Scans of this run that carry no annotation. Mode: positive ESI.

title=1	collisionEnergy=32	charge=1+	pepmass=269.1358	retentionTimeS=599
                   mz    relative abundance
===========================================
              56.9794                    96
              84.9598                   240
             139.0727                   183
             173.0495                   154
             175.0442                   130
             222.8970                   201
             237.0813                   216
             241.0372                   600
             259.0486                   129
             269.1384                   999
$$$$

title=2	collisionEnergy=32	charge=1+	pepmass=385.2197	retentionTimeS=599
                   mz    relative abundance
===========================================
              62.9692                    27
             217.8108                    31
             385.2204                   999
$$$$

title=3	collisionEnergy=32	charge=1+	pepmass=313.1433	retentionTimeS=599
                   mz    relative abundance
===========================================
              91.0543                   330
             149.0233                   177
             220.8865                    34
             226.8863                    31
             265.0170                    60
             266.9968                    32
             281.0490                   211
             283.0324                   125
             297.0483                    51
             299.0617                   999
             299.1185                    20
             299.1396                    30
             300.0563                    37
$$$$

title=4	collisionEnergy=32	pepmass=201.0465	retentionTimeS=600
                   mz    relative abundance
===========================================
              56.9651                    91
              76.9331                    25
              81.0700                    36
              82.0735                    22
              84.9597                   255
              93.9356                    38
              95.0855                    23
              96.0889                    27
              99.0805                    91
             100.9911                   133
             102.9709                    25
             106.9434                   124
             108.9593                   186
             115.0066                    51
             124.9571                    25
             127.0068                    39
             134.9386                    25
             136.9541                    91
             144.0146                    20
             145.0181                    25
             148.1208                    24
             154.9648                   217
             155.0383                   207
             159.0135                   168
             165.0702                    87
             166.0779                   299
             166.1310                    26
             168.9538                    39
             173.0487                   999
             183.0323                    27
             184.1427                    21
             187.0207                    57
             191.0591                   212
             201.0445                   611
$$$$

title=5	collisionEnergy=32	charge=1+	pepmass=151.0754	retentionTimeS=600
                   mz    relative abundance
===========================================
              56.9425                   148
              72.9372                   319
              74.9529                   123
              84.9599                    43
              86.9530                   535
              88.9328                    85
              88.9684                   765
              89.9401                    56
              90.9478                    97
              95.0493                    39
             100.9322                    29
             102.9479                   202
             104.9634                   999
             118.9442                    69
             118.9791                   394
             119.0191                    29
             122.9743                    56
             123.0442                    69
             132.9590                    37
             136.9895                   105
             151.0754                    50
$$$$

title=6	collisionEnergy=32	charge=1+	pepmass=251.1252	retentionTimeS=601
                   mz    relative abundance
===========================================
              84.9600                   131
              98.9848                   168
             159.0155                   107
             161.0112                   182
             173.0117                   209
             173.0514                    62
             174.9550                   126
             188.9689                   521
             191.1039                    86
             192.9639                    82
             204.9648                   101
             206.9807                   881
             208.8835                   105
             218.9796                   447
             219.0555                    95
             220.9961                   108
             236.9925                   701
             251.1265                   999
$$$$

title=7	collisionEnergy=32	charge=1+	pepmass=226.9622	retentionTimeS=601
                   mz    relative abundance
===========================================
              84.9598                   619
              86.0963                   153
              90.9763                   188
             134.9585                   108
             144.9942                    52
             149.0940                    48
             159.0141                    96
             180.9658                    81
             181.1162                    41
             182.9910                   112
             194.1140                    45
             194.9353                    74
             195.0994                   999
             199.1791                    59
             209.1153                   593
             212.8304                    46
             212.9457                   556
             212.9939                    96
$$$$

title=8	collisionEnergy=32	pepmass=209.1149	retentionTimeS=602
                   mz    relative abundance
===========================================
              72.9373                   170
              82.9461                    45
              84.9598                   847
              90.9481                   138
              99.0809                   143
             102.9704                    84
             114.9845                   159
             116.9639                    92
             118.9438                    61
             130.9792                   245
             130.9999                    70
             132.9946                   297
             144.9818                   100
             148.9904                   155
             149.9643                    47
             158.9735                   326
             162.9944                   133
             176.9841                   999
             177.0950                    49
             183.9122                    60
             191.0703                    43
             194.9916                    95
             195.9149                    50
             209.1173                   652
$$$$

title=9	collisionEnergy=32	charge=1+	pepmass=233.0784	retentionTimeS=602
                   mz    relative abundance
===========================================
              56.9651                    48
              84.9599                   231
              99.0804                    86
             100.9914                    90
             115.0080                    25
             127.0067                    41
             137.0586                    25
             155.0386                   270
             156.9913                    44
             171.0067                    71
             173.0140                    35
             173.0486                   761
             175.0012                    59
             183.0327                    71
             186.9993                    83
             189.0157                   121
             191.0605                   159
             201.0457                   999
             205.0118                   208
             219.0219                   413
             220.9945                    38
             233.0752                   229
$$$$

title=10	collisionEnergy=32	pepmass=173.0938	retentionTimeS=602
                   mz    relative abundance
===========================================
              80.9453                    82
              94.9609                    31
              96.9627                    31
              98.9558                    43
             110.9556                    21
             112.9716                    50
             116.9662                    25
             126.9869                    27
             130.9821                    60
             138.9872                    22
             141.0026                   125
             144.9976                    33
             156.9978                    70
             159.0132                   999
             159.9839                    21
$$$$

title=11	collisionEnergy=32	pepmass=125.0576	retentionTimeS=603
                   mz    relative abundance
===========================================
              62.9357                    32
              69.0336                    30
              78.9306                    24
              78.9969                    62
              79.0540                    41
              81.0699                    33
              83.0492                    26
              92.9012                   406
              92.9487                    85
              93.0130                   192
              95.9328                    28
              97.0082                   115
              97.0278                    37
              97.0640                    30
              97.0760                    31
             106.9640                    27
             107.0279                    39
             107.0855                    33
             108.0446                    52
             108.9415                   205
             110.9125                    47
             110.9572                   141
             111.0234                   999
             125.0588                    92
$$$$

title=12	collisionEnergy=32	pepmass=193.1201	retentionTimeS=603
                   mz    relative abundance
===========================================
              56.9425                    85
              56.9649                    99
              72.9371                   296
              74.9525                    54
              84.9302                    30
              84.9598                   996
              86.9525                    39
              88.9316                    34
              88.9686                    37
              89.9396                    29
              90.9480                   175
             102.9476                    65
             102.9703                    73
             103.9390                    36
             104.9636                   116
             105.9577                    31
             115.0066                   154
             116.9624                   334
             118.9422                    70
             127.9550                    26
             128.9575                   109
             132.9574                   518
             133.0171                   342
             134.9736                    57
             145.9654                    48
             146.9678                   211
             147.9662                    60
             148.9657                    28
             150.9690                   148
             151.0282                    80
             160.9526                   228
             161.0121                   999
             164.9801                   115
             178.9643                   213
             179.0231                   358
             179.0591                    29
$$$$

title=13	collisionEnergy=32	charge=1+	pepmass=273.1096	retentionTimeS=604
                   mz    relative abundance
===========================================
              51.9403                   108
              67.9350                   133
              84.9381                    68
              84.9599                   111
             155.1091                    71
             184.9016                    68
             188.8981                    82
             200.9175                   119
             201.8652                   135
             202.8728                   200
             202.9125                   734
             203.8784                   164
             216.8884                    92
             218.8679                   388
             219.8757                   172
             220.8833                   525
             220.9234                    82
             230.9071                   186
             240.8934                   118
             258.9005                   999
             259.0805                    94
             273.1091                   873
$$$$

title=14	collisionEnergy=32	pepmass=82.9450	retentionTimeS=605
                   mz    relative abundance
===========================================
              55.0546                   999
              56.0498                   153
              82.9448                    58
$$$$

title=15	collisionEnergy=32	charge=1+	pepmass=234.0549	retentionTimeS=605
                   mz    relative abundance
===========================================
              55.9346                   203
              72.9375                   320
              84.9599                   463
              88.0209                   150
              90.9471                   402
             118.9442                   136
             128.9621                   166
             145.0491                   999
             145.9652                   205
             156.0410                   221
             165.9930                   175
             173.0470                   175
             174.0523                   573
             202.0501                   740
             216.1095                   258
             219.9731                   245
             220.0279                   282
$$$$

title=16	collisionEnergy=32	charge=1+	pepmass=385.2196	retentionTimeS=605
                   mz    relative abundance
===========================================
              80.9484                    19
             348.0305                    15
             368.0973                    17
             385.2198                   999
$$$$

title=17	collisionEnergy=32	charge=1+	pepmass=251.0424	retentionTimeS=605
                   mz    relative abundance
===========================================
              80.9479                   109
              84.9603                    95
              95.0856                    91
              98.9845                   155
             103.9391                    82
             109.0641                    81
             137.0594                   543
             141.0905                   104
             161.0112                   188
             173.0103                   215
             174.9543                    98
             188.9690                   583
             191.1060                    90
             192.9635                   128
             205.1199                    93
             206.9800                   999
             215.1085                    98
             218.9770                   411
             219.0528                   157
             220.9939                   120
             223.0742                    89
             233.1170                   294
             236.9483                   100
             236.9916                   719
$$$$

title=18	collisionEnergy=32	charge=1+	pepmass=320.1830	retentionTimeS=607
                   mz    relative abundance
===========================================
              84.9604                    41
             114.0914                   999
             203.8734                    70
             207.0998                    61
             219.8690                    54
             221.8841                    73
             291.9215                    29
             305.9458                    33
             320.1844                   334
$$$$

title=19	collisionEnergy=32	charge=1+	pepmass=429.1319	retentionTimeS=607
                   mz    relative abundance
===========================================
             102.0739                    32
             142.9388                   999
             291.0673                    35
             324.1196                    37
$$$$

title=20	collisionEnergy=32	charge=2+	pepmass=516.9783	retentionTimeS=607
                   mz    relative abundance
===========================================
              86.0963                   315
              90.4689                    96
             110.0714                   999
             112.4315                   103
             127.0860                   100
             148.8851                    94
             162.3338                   101
             197.1313                   139
             263.1400                   315
             527.7360                   119
             580.8129                   102
             801.2013                   136
             842.5399                   119
$$$$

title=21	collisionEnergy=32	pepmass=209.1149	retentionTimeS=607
                   mz    relative abundance
===========================================
              72.9370                   113
              84.9598                   999
              90.9478                   121
              99.0807                   102
             102.9701                    55
             114.9849                   135
             116.9650                    52
             118.9440                    69
             130.9799                   213
             132.9948                   206
             144.9824                   160
             148.9906                   224
             149.9621                    63
             158.9728                   285
             162.9947                   192
             176.9838                   908
             191.0700                    86
             191.1064                    52
             209.1173                   549
$$$$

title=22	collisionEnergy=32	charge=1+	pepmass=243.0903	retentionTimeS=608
                   mz    relative abundance
===========================================
              72.9375                    38
              84.9598                   124
              85.0286                    45
             183.9130                    97
             184.9134                   231
             196.9208                   163
             196.9645                    41
             199.0661                    38
             202.8771                    69
             202.9226                    79
             204.9390                    51
             210.9371                    88
             211.0642                   289
             214.9305                    99
             216.9164                    50
             220.8837                   129
             228.9267                   116
             229.0034                    80
             229.0753                   999
$$$$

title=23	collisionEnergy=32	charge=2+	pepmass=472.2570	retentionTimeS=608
                   mz    relative abundance
===========================================
              68.9434                    11
             472.2570                   999
             733.6498                    12
             786.7520                    13
             921.5104                    70
             922.5244                    17
$$$$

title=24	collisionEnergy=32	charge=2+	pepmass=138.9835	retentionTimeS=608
                   mz    relative abundance
===========================================
              51.0077                   999
              66.9599                   792
             125.0386                   918
$$$$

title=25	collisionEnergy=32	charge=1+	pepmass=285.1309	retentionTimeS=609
                   mz    relative abundance
===========================================
              80.9481                    88
              84.9600                   442
              91.0445                    65
             166.2144                    93
             238.8728                   159
             252.8912                    83
             256.8825                   240
             271.0720                   110
             285.1290                   999
$$$$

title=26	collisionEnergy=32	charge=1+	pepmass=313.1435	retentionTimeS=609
                   mz    relative abundance
===========================================
              85.0278                    48
              91.0543                   324
             149.0233                   168
             265.0200                    64
             278.9424                    30
             281.0488                   191
             283.0302                   146
             296.9515                    48
             297.0476                    58
             299.0616                   999
             299.1404                    38
             300.0580                    29
$$$$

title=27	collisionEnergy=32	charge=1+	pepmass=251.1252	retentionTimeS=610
                   mz    relative abundance
===========================================
              82.0259                    29
              84.9599                    55
              98.9847                    59
             127.8431                    32
             161.0120                    88
             173.0130                    97
             174.9524                    40
             188.9695                   228
             190.8736                    31
             192.9679                    42
             204.9687                    48
             205.0125                    36
             206.9800                   372
             207.0171                    35
             218.9807                   186
             236.9910                   277
             251.1283                   999
$$$$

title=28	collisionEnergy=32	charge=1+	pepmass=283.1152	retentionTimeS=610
                   mz    relative abundance
===========================================
              84.9598                   361
             251.0883                   999
             268.9851                   166
$$$$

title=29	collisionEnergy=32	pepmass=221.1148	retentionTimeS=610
                   mz    relative abundance
===========================================
              84.9597                   233
              90.9770                   146
              99.0804                    56
             104.1047                    44
             118.9807                    64
             132.9392                    40
             144.9960                    92
             161.0124                   171
             161.0973                    45
             163.0063                   232
             175.0052                   184
             179.0215                    67
             207.0132                   117
             221.1163                   999
$$$$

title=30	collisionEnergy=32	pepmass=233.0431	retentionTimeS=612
                   mz    relative abundance
===========================================
              56.9651                    50
              84.9599                   254
              99.0809                   105
             100.9912                    97
             115.0070                    23
             127.0065                    24
             155.0382                   256
             156.9919                    40
             171.0067                    59
             173.0143                    42
             173.0487                   854
             175.0011                    58
             183.0338                    65
             187.0009                    64
             189.0158                   135
             191.0592                   166
             201.0454                   999
             201.0780                    21
             205.0104                   194
             219.0217                   381
             220.9949                    32
$$$$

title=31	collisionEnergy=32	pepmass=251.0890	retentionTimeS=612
                   mz    relative abundance
===========================================
              74.0027                    80
              84.9596                   133
              98.9842                   194
             139.0733                    92
             161.0123                   224
             173.0125                   262
             174.9529                   116
             188.9694                   737
             191.0214                    92
             191.0602                   119
             192.9636                   120
             206.9810                   999
             218.9790                   564
             219.0561                   158
             236.9912                   696
$$$$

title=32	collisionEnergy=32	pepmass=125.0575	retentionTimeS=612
                   mz    relative abundance
===========================================
              61.9280                    24
              62.9357                    38
              69.0338                    26
              78.9306                    24
              78.9973                    81
              79.0544                    27
              92.9012                   444
              92.9493                    52
              93.0125                   207
              95.9334                    29
              96.9410                    35
              97.0076                   115
             104.9476                    29
             107.0292                    37
             107.0860                    27
             108.0442                    32
             108.9413                   249
             110.9120                    34
             110.9564                   154
             111.0234                   999
             122.1181                    24
$$$$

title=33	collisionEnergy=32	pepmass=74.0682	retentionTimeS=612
                   mz    relative abundance
===========================================
              56.0499                   405
              56.0579                   999
              57.0337                   258
              57.0450                   129
              57.0704                    97
              58.0654                   242
              59.0732                   250
$$$$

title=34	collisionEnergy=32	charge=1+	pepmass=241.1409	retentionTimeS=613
                   mz    relative abundance
===========================================
              55.9348                    63
              84.9595                    71
              95.1238                    32
              97.1034                    29
             105.0341                   115
             181.0854                    34
             183.9121                   771
             183.9479                    53
             185.9295                    45
             196.9248                    45
             201.9221                   230
             203.9406                    62
             208.9860                    55
             209.1153                   211
             211.0311                    50
             213.9220                    34
             219.9345                    75
             226.9195                    51
             227.0229                   183
             227.9369                   243
             228.9986                   180
             229.9147                    62
             241.1425                   999
$$$$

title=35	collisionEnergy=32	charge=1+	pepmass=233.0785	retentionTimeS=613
                   mz    relative abundance
===========================================
              56.9650                    33
              84.9598                   238
              99.0807                    95
             100.9915                   107
             115.0061                    32
             155.0381                   286
             156.9909                    33
             171.0067                    54
             173.0191                    22
             173.0488                   886
             175.0013                    70
             183.0338                    74
             187.0006                    79
             189.0175                   117
             191.0589                   156
             201.0453                   999
             205.0112                   153
             218.9548                    21
             219.0211                   354
             220.9968                    29
$$$$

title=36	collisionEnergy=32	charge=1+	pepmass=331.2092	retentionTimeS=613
                   mz    relative abundance
===========================================
             126.9454                    15
             296.9559                    16
             331.2101                   999
$$$$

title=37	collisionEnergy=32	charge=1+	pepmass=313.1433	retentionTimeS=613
                   mz    relative abundance
===========================================
              63.0885                    23
              91.0544                   284
             133.9090                    23
             149.0232                   156
             181.8846                    35
             202.8749                    53
             265.0182                    51
             266.9984                    50
             281.0514                   196
             283.0310                   130
             296.9546                    52
             297.0446                    67
             299.0616                   999
             300.0648                    56
$$$$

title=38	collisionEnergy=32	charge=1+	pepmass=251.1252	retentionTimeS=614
                   mz    relative abundance
===========================================
              80.9480                    72
              84.9597                   117
              98.9846                   134
             116.9843                    72
             141.0913                    75
             161.0126                   133
             173.0110                   140
             188.9695                   445
             191.0642                    64
             192.9657                   147
             206.9795                   724
             208.8873                    77
             218.9781                   299
             219.0552                    83
             220.9956                    95
             236.9922                   499
             251.1290                   999
$$$$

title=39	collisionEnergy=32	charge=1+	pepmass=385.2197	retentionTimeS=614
                   mz    relative abundance
===========================================
              80.9480                    17
             148.8450                    19
             156.9368                    16
             385.2199                   999
$$$$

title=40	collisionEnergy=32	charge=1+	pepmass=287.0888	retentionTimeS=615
                   mz    relative abundance
===========================================
              84.9599                   999
             110.1287                   168
             193.0528                   201
             202.8745                   312
             218.8687                   414
             219.8724                   201
             220.8848                   657
             240.8721                   301
             258.8812                   384
             271.0522                   190
$$$$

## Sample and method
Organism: Homo sapiens
Instrument: Thermo Q Exactive HF-X Orbitrap
Sample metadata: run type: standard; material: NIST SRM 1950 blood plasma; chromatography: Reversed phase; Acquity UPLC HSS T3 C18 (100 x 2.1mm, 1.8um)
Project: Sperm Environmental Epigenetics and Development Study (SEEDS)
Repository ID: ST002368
